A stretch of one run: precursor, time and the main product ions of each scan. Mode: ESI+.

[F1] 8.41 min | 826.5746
89.0620	24
209.1913	15
227.1276	33
232.1361	25
273.1832	15
283.2594	46
309.2782	16
311.2937	100
312.2992	18
377.2165	19
483.3666	20
823.5670	23
824.5417	15
826.5742	20

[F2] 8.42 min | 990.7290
89.0606	5
133.0858	11
177.1104	7
311.2936	3
339.3258	100
340.3276	20
341.3313	4
383.3527	2
973.7009	3
990.7255	12

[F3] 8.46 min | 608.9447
101.0723	35
115.1126	36
117.0912	64
173.1525	69
175.1305	34
231.1945	33
233.1768	35
283.2632	98
284.2618	30
311.2943	100
371.2415	56
427.3049	35
429.2817	33
563.3813	41

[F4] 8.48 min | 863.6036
89.0620	3
177.1093	3
283.2639	6
284.2653	3
309.2846	2
311.2923	6
339.3256	12
340.3271	12
533.3725	4
569.3541	3
860.5864	5
861.5742	6
861.8706	3
863.6030	100

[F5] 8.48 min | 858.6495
133.0845	9
177.1123	5
283.2625	8
284.2611	4
311.2926	8
337.3123	3
339.3246	100
340.3254	22
429.3713	10
430.3727	4
431.3767	4
457.2211	3
855.5461	4
858.6426	11

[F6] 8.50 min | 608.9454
115.1119	51
117.0913	50
173.1535	100
174.1561	16
231.1934	31
233.1737	22
283.2626	17
311.2943	28
369.2597	33
387.2688	16
429.2802	27
485.3447	18
487.3221	25
545.3658	16

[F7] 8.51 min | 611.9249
115.1114	2
173.1517	4
283.2616	3
293.1704	1
311.2917	1
369.2605	1
387.2674	1
427.3581	1
429.2828	2
445.3181	1
485.3450	2
487.3204	2
543.3813	1
611.9250	100

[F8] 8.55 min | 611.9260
115.1111	4
173.1524	6
283.2639	6
311.2911	5
369.2595	4
411.3601	5
412.3690	2
427.3097	2
487.3226	2
505.3312	2
563.3751	2
609.4421	2
610.3956	5
611.9249	100

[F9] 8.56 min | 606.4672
115.1141	24
117.0917	16
171.1380	57
173.1539	40
175.1325	17
231.1952	24
233.1748	20
283.2624	100
284.2675	20
371.2397	23
427.2970	14
603.4239	30
604.4157	28
604.8993	39

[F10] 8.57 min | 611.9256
147.0809	5
151.1149	8
173.1529	6
231.0944	6
283.2635	26
284.2679	7
311.2939	14
369.2638	7
411.3607	40
412.3618	15
413.3701	6
609.4240	6
610.4045	7
611.9242	100

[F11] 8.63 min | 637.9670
115.1131	41
117.0923	22
173.1527	100
175.1329	14
231.1936	43
311.2209	23
369.2608	24
371.2382	25
429.2794	16
505.3332	16
563.3700	18
634.4388	13
635.4516	31
636.4567	13

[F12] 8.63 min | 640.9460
115.1126	2
117.0909	2
173.1532	6
311.2176	2
369.2623	2
371.2415	1
387.2689	2
427.3021	2
429.2816	2
445.3062	2
485.3448	2
543.3871	2
563.3709	2
640.9466	100

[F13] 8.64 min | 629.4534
115.1118	21
117.0914	41
173.1534	100
175.1331	19
345.2006	15
369.2622	21
387.2704	23
427.3020	21
429.2793	26
445.3096	26
487.3256	15
603.4086	19
627.4058	21
627.9091	16

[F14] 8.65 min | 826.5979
133.0840	13
217.1250	11
227.1290	13
283.2632	35
299.0591	15
300.0655	12
309.2791	17
311.2926	100
312.2995	18
377.2157	12
421.2411	14
519.4078	11
822.5557	13
824.5666	12

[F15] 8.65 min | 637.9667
115.1114	51
117.0916	54
173.1536	100
174.1569	19
175.1321	18
231.1947	34
233.1749	20
289.2379	18
311.2174	20
369.2594	19
371.2406	31
427.3023	21
429.2799	26
445.3137	20

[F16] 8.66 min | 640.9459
115.1119	2
173.1541	4
174.1570	1
231.1924	1
311.2181	1
369.2593	1
371.2385	1
387.2723	1
429.2838	2
445.3124	1
447.2894	1
487.3241	1
503.3575	1
640.9458	100

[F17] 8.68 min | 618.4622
124.0868	31
225.0726	19
283.2643	22
299.0545	24
311.2922	20
333.1672	100
334.1302	20
334.1671	25
335.1773	21
361.2289	31
363.2152	31
540.0042	26
615.4213	22
616.4274	21

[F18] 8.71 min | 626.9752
115.1116	33
117.0919	38
173.1534	59
175.1320	31
177.1129	14
283.2595	17
311.2230	28
311.2928	100
312.2198	14
312.2961	34
345.2012	54
346.2082	17
429.2810	18
625.4219	33

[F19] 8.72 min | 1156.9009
119.0546	4
133.0868	9
147.0458	3
163.0795	4
177.1111	4
187.1153	3
207.1062	8
283.2625	100
284.2665	17
311.2941	99
312.2976	24
327.2879	3
415.3423	5
1156.9012	22

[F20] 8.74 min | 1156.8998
119.0537	6
133.0860	9
147.0482	5
163.0787	4
177.1117	5
207.1031	4
251.1292	4
283.2620	100
284.2648	14
311.2934	83
312.2967	17
327.2890	5
355.3156	3
1156.8948	23

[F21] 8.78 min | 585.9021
135.1195	11
147.1184	13
277.1377	10
283.2631	17
303.1544	10
305.1711	34
311.2904	13
317.1712	100
318.1739	10
439.9609	10
505.3404	11
538.3334	10
583.3762	21
584.3782	15

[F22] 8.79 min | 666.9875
115.1126	38
117.0910	33
173.1535	100
175.1357	16
231.1961	39
233.1729	20
311.2921	20
369.2594	15
371.2417	18
387.2726	16
427.3030	19
429.2808	26
485.3420	20
601.4291	17

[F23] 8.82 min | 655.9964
115.1119	50
117.0917	45
173.1534	100
175.1312	30
231.1956	32
233.1762	39
369.2609	21
371.2397	21
401.2299	38
411.3643	23
427.3074	21
429.2810	23
601.4282	20
653.4038	25

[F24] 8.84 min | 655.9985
115.1111	16
117.0917	24
173.1540	26
371.2423	13
399.2167	35
401.2314	53
402.2346	15
411.3625	100
412.3680	28
429.2827	15
487.3224	11
499.3713	15
653.4033	37
654.4173	20

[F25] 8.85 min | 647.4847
199.1696	9
283.2627	17
285.2664	8
311.2919	12
333.1687	13
333.2117	11
361.2037	14
363.2168	21
389.2306	30
391.2485	25
392.2469	9
644.4540	9
645.4694	100
647.4752	35

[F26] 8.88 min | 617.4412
199.1690	6
255.2336	7
263.1635	10
317.1725	13
318.1797	7
333.1665	17
334.1777	7
345.2026	8
361.2355	8
363.2159	29
411.3669	12
615.4282	10
615.5814	22
617.4399	100

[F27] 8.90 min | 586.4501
135.1147	4
283.2632	4
301.1401	7
302.1439	5
303.1562	6
305.1729	6
329.2082	11
330.2073	5
398.3519	5
411.3612	100
412.3652	34
413.3672	5
583.4401	5
583.8704	4

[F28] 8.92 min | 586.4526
159.1153	6
275.1260	6
283.2630	8
319.1872	12
329.1537	7
329.2055	29
330.2079	11
411.3611	100
412.3629	47
413.3689	6
505.3382	8
583.4449	6
584.3737	6
584.4476	13

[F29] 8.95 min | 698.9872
115.1120	2
117.0912	1
173.1540	7
214.1537	1
231.1956	3
233.1739	2
283.2630	1
299.0588	1
311.2176	1
369.2591	1
371.2433	1
417.2279	2
429.2804	2
698.9880	100

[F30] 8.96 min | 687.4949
115.1105	53
117.0916	58
173.1525	100
231.1949	30
299.0577	28
311.2196	30
311.2968	45
371.2426	29
387.2666	29
401.2245	63
402.2295	31
403.2447	35
429.2744	57
685.4988	41

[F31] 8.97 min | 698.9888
115.1118	3
117.0908	1
173.1541	6
185.1347	1
214.1552	1
231.1954	2
311.2197	1
369.2632	2
371.2426	1
387.2711	1
417.2257	1
429.2804	2
543.3847	1
698.9897	100

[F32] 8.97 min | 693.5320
115.1129	43
117.0918	30
173.1540	100
174.1574	11
175.1338	9
231.1959	26
233.1747	14
289.2368	8
311.2203	15
369.2636	9
371.2393	13
429.2823	14
487.3222	8
691.4913	9

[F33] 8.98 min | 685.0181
115.1114	34
117.0913	38
173.1539	100
175.1328	16
233.1742	35
299.0591	19
311.2184	24
311.2949	19
369.2573	17
371.2391	20
401.2312	77
402.2353	18
429.2635	53
683.4824	44

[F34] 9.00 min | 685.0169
115.1116	28
117.0912	32
173.1536	71
233.1738	17
311.2952	36
347.2205	13
369.2569	13
401.2293	100
402.2321	32
403.2489	16
429.2648	42
445.3102	14
487.3190	14
683.4843	40

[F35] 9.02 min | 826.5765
117.0923	10
177.1124	10
221.1374	11
283.2638	13
299.0614	10
306.1623	12
311.2952	100
312.2935	19
313.3014	10
339.3228	16
355.0709	14
357.0660	10
823.5590	12
826.5833	34

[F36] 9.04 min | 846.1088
133.0874	3
283.2641	3
299.0643	4
311.2937	100
312.2977	26
313.3000	4
355.0719	3
377.2128	2
842.5907	2
843.5616	7
844.0568	4
844.5773	4
846.0989	3

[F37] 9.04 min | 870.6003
87.0441	39
175.1322	9
203.1263	17
283.2650	10
299.0616	13
311.2938	100
312.2984	28
313.3000	10
319.2121	11
341.1917	11
355.0684	16
867.5662	13
868.1158	9
870.6006	30

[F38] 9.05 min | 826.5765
133.0829	9
225.0341	8
227.1228	10
283.2632	10
299.0598	16
311.2942	100
312.2976	24
333.1955	10
355.0721	25
421.2383	9
823.5466	11
823.6127	9
824.5712	12
826.5652	25

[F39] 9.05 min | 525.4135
243.1363	1
393.3358	1
451.3762	11
452.3812	3
522.5959	1
523.6013	1
525.4134	100

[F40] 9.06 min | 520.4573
115.0754	12
263.1624	100
264.1659	18
265.1706	3

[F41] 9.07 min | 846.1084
283.2640	2
299.0633	3
300.0680	2
309.2792	2
311.2943	100
312.2964	27
313.3000	3
355.0699	3
377.2147	4
421.2379	4
843.5703	5
844.0540	6
844.1271	2
844.5733	3

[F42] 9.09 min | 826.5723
133.0860	6
299.0661	7
311.2939	100
312.2973	26
319.1439	5
355.0670	6
356.0664	5
527.3501	5
569.3489	8
823.5340	6
823.6030	5
824.1003	6
824.5895	7
826.5728	37

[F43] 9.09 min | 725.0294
115.1128	43
117.0908	36
173.1538	100
174.1556	15
175.1338	22
231.1949	49
233.1756	16
243.1763	16
371.2408	34
429.2784	17
487.3221	27
543.3882	16
545.3649	15
554.3696	17

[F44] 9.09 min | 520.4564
91.0522	7
95.0896	9
115.0748	9
147.0543	7
213.9764	7
216.9228	8
263.1619	100
264.1618	25
317.2013	7
327.2680	12
451.3721	8
517.3725	11
518.4108	8
518.5599	8

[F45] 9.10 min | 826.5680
199.1675	4
283.2638	6
284.2641	5
311.2941	100
312.2948	16
313.2977	5
333.1858	5
355.0671	4
377.2129	5
421.2356	6
571.3640	5
823.5599	7
824.5991	4
826.5718	19

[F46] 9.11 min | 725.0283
115.1118	42
117.0904	20
173.1532	100
174.1561	12
175.1320	17
185.1343	15
214.1554	17
231.1948	53
233.1742	28
243.1786	12
369.2614	16
371.2390	18
429.2806	30
545.3605	12

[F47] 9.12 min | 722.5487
115.1118	52
117.0913	38
173.1528	100
175.1324	38
227.2012	20
231.1947	36
233.1743	35
255.2305	16
283.2616	24
311.2208	15
369.2633	20
371.2386	23
429.2808	25
719.5075	14

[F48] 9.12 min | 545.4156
149.0239	6
225.0034	6
233.1151	66
234.1177	17
235.1266	6
237.1077	12
259.0203	7
261.1466	9
263.1609	100
264.1706	25
289.1725	15
510.3337	7
543.3990	9
545.4199	25

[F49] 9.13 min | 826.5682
133.0855	2
283.2608	4
311.2934	100
312.2976	34
313.2968	2
333.1868	2
413.2532	2
421.2361	4
483.3443	2
515.3219	2
571.3589	3
823.5697	2
824.0911	5
826.5680	30

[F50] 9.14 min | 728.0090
115.1116	2
173.1528	5
185.1338	1
214.1547	1
227.1989	2
231.1948	3
283.2628	3
311.2926	1
369.2610	1
371.2386	1
429.2811	1
487.3240	1
726.4797	9
728.0089	100

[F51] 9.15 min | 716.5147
115.1117	35
117.0906	38
173.1534	100
231.1959	35
233.1718	21
283.2612	30
311.2180	27
355.0678	19
371.2387	24
429.2800	23
485.3434	21
487.3214	20
621.4160	20
713.5135	21

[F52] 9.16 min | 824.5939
133.0868	3
177.1133	2
227.1991	2
255.2318	2
283.2646	2
311.2948	100
312.2979	25
313.3030	2
421.2379	2
821.5655	3
822.5673	4
824.5917	3

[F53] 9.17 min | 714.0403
115.1138	27
117.0917	39
173.1535	100
174.1589	24
227.1993	26
231.1971	18
233.1738	21
283.2623	19
369.2598	20
371.2398	30
429.2765	40
505.3375	18
645.4461	55
646.4514	19

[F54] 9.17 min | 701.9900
177.1132	3
227.2009	91
228.2035	14
255.2322	14
256.2345	3
283.2636	100
284.2655	25
333.1896	4
355.0775	3
417.2257	6
418.2310	3
419.2360	3
645.4393	3
698.9809	3

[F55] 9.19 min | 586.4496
167.1067	8
255.1175	7
277.1396	7
301.1779	51
302.1794	21
305.1728	27
329.2117	8
331.1909	12
509.4159	16
510.4223	14
583.3732	13
583.4546	100
584.4570	91
586.4534	17

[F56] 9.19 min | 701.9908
199.1689	13
227.2010	100
228.2047	19
255.2303	6
283.2632	98
284.2658	24
285.2669	6
311.2949	16
333.1924	4
355.0709	4
356.0641	4
377.2151	6
417.2273	11
700.4862	4

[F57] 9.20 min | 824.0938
177.1128	3
283.2653	4
311.2949	100
312.2984	28
313.3023	4
377.2123	2
821.9059	3
824.0878	2

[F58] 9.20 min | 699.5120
133.0886	6
183.1711	6
199.1702	63
200.1722	10
227.2005	100
228.2022	24
255.2322	13
283.2635	87
284.2673	21
311.2944	56
312.2975	9
401.2269	7
413.2643	8
417.2265	15

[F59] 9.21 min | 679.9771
95.0859	4
133.0872	4
199.1673	5
227.2001	96
228.2039	15
255.2322	9
283.2627	100
284.2652	26
299.0592	3
311.2958	6
333.1876	4
377.2127	4
457.2822	3
677.4135	3

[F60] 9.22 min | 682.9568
199.1676	21
227.2007	84
228.2032	13
255.2284	10
283.2630	100
284.2661	21
285.2732	9
299.0640	6
311.2941	28
325.2773	6
377.2134	8
399.2165	6
401.2310	13
682.9574	97

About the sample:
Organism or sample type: Homo sapiens
Instrument: maXis
Preparation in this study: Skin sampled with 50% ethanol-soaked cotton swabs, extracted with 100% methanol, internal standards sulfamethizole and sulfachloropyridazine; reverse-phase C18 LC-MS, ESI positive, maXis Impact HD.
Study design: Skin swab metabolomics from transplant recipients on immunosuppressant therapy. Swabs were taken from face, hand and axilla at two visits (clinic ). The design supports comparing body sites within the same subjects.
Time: lab visit
Extract: methanol 100%
Material: face skin swab
Method: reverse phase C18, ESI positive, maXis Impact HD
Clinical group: transplant recipients, chronic illness
Treatment: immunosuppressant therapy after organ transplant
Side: Right
Study: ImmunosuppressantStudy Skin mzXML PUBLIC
